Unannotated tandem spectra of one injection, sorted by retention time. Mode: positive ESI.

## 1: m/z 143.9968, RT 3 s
84.9599|100%
97.0077|9%
102.9703|24%
120.0237|22%
120.9809|8%
121.9661|4%
122.0193|29%

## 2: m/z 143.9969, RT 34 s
84.9599|100%
97.0078|8%
102.9703|21%
120.0237|23%
120.9808|8%
121.9663|5%
122.0193|30%

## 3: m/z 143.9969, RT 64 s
84.9598|100%
97.0077|8%
102.9703|21%
120.0236|23%
120.9809|9%
121.9664|5%
122.0192|33%

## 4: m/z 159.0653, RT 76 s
55.9349|13%
57.0340|25%
72.9374|46%
76.9332|34%
90.9478|13%
90.9769|8%
113.9639|81%
117.9595|100%
125.9611|9%
128.9510|24%
131.9744|40%
135.9700|40%
146.9608|9%
159.0655|11%

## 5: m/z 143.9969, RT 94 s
84.9599|100%
97.0078|9%
102.9704|22%
120.0237|23%
120.9810|9%
121.9663|4%
122.0194|33%

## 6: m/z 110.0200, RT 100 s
67.0547|9%
87.0043|100%
88.0049|6%
95.9462|5%

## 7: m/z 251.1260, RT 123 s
54.0405|4%
107.0326|5%
173.9954|7%
193.0832|13%
251.1255|100%

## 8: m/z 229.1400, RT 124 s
67.0547|9%
74.9527|6%
78.0955|4%
95.0853|9%
109.1012|12%
125.0794|6%
155.1077|7%
229.1413|100%

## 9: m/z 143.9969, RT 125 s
60.9581|9%
62.9295|13%
79.0180|21%
84.9599|45%
88.0232|12%
97.0075|9%
102.9702|11%
103.9555|10%
120.0236|15%
120.9649|5%
121.9662|100%
122.0193|55%

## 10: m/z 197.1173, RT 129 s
72.9375|25%
74.9378|8%
90.9477|9%
91.0543|31%
113.9638|100%
114.9657|31%
115.9643|65%
131.9742|54%
132.9771|22%
133.9754|25%

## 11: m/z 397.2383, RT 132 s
62.0205|4%
81.9099|4%
100.9031|4%
116.1197|4%
303.7835|5%
379.2283|18%
379.3142|100%
380.3184|7%
397.2397|66%

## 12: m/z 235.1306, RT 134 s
58.9014|5%
107.0854|8%
123.0811|6%
135.1157|5%
159.1172|6%
164.0669|5%
168.8340|5%
202.9901|5%
235.1315|100%

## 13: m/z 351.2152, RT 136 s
102.1077|6%
106.8681|6%
123.0426|7%
328.2866|7%
333.2050|10%
351.2141|100%

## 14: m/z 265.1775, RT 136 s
111.9992|5%
171.1475|5%
207.1357|81%
208.1391|6%
219.1761|5%
246.2710|5%
256.7197|5%
265.1778|100%

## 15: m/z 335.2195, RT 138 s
61.8901|6%
188.7929|6%
335.2196|100%

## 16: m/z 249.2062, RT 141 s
59.0497|74%
68.9877|61%
91.0544|69%
95.0858|100%
121.1012|65%
123.0801|82%
228.2504|64%

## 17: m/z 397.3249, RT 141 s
379.2301|6%
379.3143|100%
380.3165|18%
397.3244|20%

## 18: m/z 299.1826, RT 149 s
57.0703|5%
58.0656|4%
258.2780|17%
282.2790|100%
299.1830|73%

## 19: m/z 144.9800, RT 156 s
62.9295|20%
103.9556|10%
121.9662|100%
144.9822|5%

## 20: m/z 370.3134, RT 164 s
91.0575|8%
95.0160|16%
118.0320|14%
136.0425|100%
268.2634|12%
285.0099|4%
370.3139|31%

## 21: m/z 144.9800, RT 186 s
62.9295|22%
103.9556|12%
121.9662|100%
144.9824|5%

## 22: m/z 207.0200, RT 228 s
115.9642|100%
133.9748|34%
165.9911|5%
184.0019|12%

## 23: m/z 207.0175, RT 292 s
115.9641|100%
133.9747|38%
156.9909|7%
165.9907|7%
184.0018|10%

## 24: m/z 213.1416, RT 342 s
72.0351|5%
98.0330|7%
129.0481|14%
145.0427|28%
195.1319|13%
197.1107|7%
213.1416|100%

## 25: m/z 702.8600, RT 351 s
90.9767|51%
158.9642|60%
226.9517|100%
294.9377|5%
362.9261|12%

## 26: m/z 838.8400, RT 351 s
90.9768|42%
158.9642|53%
226.9517|100%
362.9267|17%
430.9116|11%

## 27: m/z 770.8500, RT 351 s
90.9767|45%
158.9644|57%
226.9519|100%
362.9275|11%
430.9146|4%

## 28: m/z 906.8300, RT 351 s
90.9767|40%
158.9641|48%
226.9518|100%
362.9270|14%
430.9139|12%

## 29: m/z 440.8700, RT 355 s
64.9776|23%
90.9767|65%
91.0292|5%
158.9644|100%
160.8940|6%
204.8607|6%

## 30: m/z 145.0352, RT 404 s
62.9296|6%
84.9598|23%
97.0076|7%
121.9663|29%
122.0193|100%

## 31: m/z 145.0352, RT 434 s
84.9599|30%
97.0077|11%
102.9702|7%
121.9663|14%
122.0193|100%

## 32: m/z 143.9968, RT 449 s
84.9599|100%
97.0078|8%
102.9703|24%
120.0237|23%
120.9809|9%
122.0194|27%

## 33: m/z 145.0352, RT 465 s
84.9599|30%
97.0077|11%
102.9703|7%
121.9663|13%
122.0193|100%

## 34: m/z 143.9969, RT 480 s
84.9599|100%
97.0077|7%
102.9703|24%
120.0237|20%
120.9810|10%
122.0193|27%

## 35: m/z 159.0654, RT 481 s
55.9350|18%
57.0340|11%
72.9373|45%
76.9333|28%
90.9478|40%
90.9768|18%
94.9438|9%
113.9638|78%
117.9596|100%
128.9508|21%
131.9743|35%
135.9702|34%
146.9613|12%
159.0653|9%

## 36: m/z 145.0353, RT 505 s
84.9598|28%
97.0078|10%
102.9704|6%
121.9664|10%
122.0193|100%

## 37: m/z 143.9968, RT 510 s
84.9599|100%
97.0076|6%
102.9703|21%
120.0236|18%
120.9809|8%
122.0193|27%

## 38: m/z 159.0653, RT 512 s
55.9348|14%
57.0340|24%
72.9375|60%
76.9332|35%
90.9477|24%
113.9638|98%
117.9597|100%
125.9611|8%
128.9507|25%
131.9743|62%
135.9459|9%
135.9701|38%
146.9622|11%
159.0656|10%

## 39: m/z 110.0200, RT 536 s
72.9374|5%
87.0040|100%

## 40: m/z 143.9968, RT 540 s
84.9599|100%
97.0077|7%
102.9703|21%
120.0237|20%
120.9808|9%
122.0193|28%

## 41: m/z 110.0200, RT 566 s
67.0547|5%
87.0042|100%
96.0093|13%

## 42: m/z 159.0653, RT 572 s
55.9348|15%
57.0339|30%
72.9374|45%
76.9332|47%
90.9476|29%
94.9436|10%
108.9584|9%
113.9637|76%
117.9596|100%
128.9508|11%
131.9741|43%
135.9458|9%
135.9700|29%
146.9612|9%

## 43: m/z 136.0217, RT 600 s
70.9419|1%
91.0543|2%
95.0853|1%
107.0496|2%
107.0858|1%
118.0655|1%
136.0217|100%

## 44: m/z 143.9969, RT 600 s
60.9581|10%
79.0181|30%
84.9599|100%
88.0234|13%
97.0077|18%
102.9703|21%
120.0239|30%
120.9811|9%
121.9664|31%
122.0194|87%

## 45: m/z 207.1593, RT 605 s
84.9599|100%
102.9704|21%
120.9809|8%
125.9865|15%
143.9970|34%
149.0596|4%

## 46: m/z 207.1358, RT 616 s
84.9599|100%
102.9704|19%
115.9641|41%
120.9811|6%
125.9863|17%
133.9747|16%
143.9970|31%
149.0596|7%
207.1362|9%

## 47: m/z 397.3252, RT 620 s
52.9727|5%
76.8918|4%
78.9531|5%
112.0157|5%
186.1436|5%
210.0691|5%
270.0120|6%
379.3145|100%
380.3153|10%
397.3247|19%

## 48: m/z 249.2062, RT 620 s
90.9766|100%
120.9641|68%

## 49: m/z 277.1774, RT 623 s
90.9766|30%
96.1340|5%
239.2698|5%
277.1777|100%

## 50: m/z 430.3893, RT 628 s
90.9767|5%
98.9841|28%
113.9653|4%
125.1266|5%
237.7545|4%
311.2945|100%
312.2972|8%
357.2471|5%
413.2748|8%
430.3880|19%

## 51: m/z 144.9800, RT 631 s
62.9295|20%
103.9556|10%
121.9662|100%
144.9822|5%

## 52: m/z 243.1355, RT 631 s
56.9475|2%
107.9666|5%
114.9576|3%
152.1682|3%
199.9048|3%
243.1360|100%

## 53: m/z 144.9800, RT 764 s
62.9294|20%
103.9555|12%
121.9661|100%
144.9825|7%

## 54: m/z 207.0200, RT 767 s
115.9641|100%
116.9720|5%
133.9747|38%
156.9908|5%
165.9912|9%
184.0013|15%

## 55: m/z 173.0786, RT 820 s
51.4527|5%
53.9702|4%
55.1030|4%
85.5606|5%
85.6269|5%
88.3273|4%
90.7712|5%
90.9766|10%
99.2382|6%
110.8311|5%
114.4837|5%
139.4917|6%
173.0784|100%

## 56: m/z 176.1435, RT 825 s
75.8976|2%
80.8913|2%
89.0597|4%
107.9669|3%
132.0245|2%
133.1006|2%
134.0709|2%
135.0441|3%
135.0918|4%
136.0868|4%
136.0989|4%
148.0874|3%
159.0923|3%
176.1431|100%

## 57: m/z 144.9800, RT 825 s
62.9295|20%
103.9556|10%
121.9662|100%
144.9822|6%

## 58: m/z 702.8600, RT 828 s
90.9767|60%
158.9643|62%
226.9518|100%
362.9276|13%

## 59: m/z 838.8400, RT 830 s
90.9767|50%
158.9643|52%
226.9519|100%
294.9393|5%
362.9265|17%
430.9138|10%

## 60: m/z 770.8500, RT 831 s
90.9767|47%
158.9643|61%
226.9518|100%
294.9393|4%
362.9265|13%
430.9126|5%

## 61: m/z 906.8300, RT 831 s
90.9767|47%
158.9643|50%
226.9518|100%
362.9291|16%
430.9158|12%

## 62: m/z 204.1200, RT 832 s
72.9373|8%
112.9668|9%
113.9638|100%
122.0714|6%
131.9743|48%
154.9903|11%
163.0982|5%
187.0981|5%

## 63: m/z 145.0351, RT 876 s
62.9295|11%
84.9598|12%
97.0077|10%
103.9556|5%
121.9662|52%
122.0193|100%

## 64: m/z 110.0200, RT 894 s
55.0549|4%
72.9373|8%
87.0041|100%
90.9476|6%
96.0093|8%

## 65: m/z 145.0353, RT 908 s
84.9599|35%
97.0079|8%
102.9703|8%
121.9664|15%
122.0193|100%

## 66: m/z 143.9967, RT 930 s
84.9598|100%
97.0076|7%
102.9702|22%
120.0235|18%
120.9808|10%
122.0192|26%

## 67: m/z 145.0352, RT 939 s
84.9598|32%
97.0077|9%
102.9702|6%
121.9665|13%
122.0193|100%

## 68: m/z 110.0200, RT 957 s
67.0545|5%
72.9375|7%
87.0042|100%
90.9479|4%
108.1056|4%

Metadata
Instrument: Q Exactive
Run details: run type: blank
Study: Fecal characterization test dataset
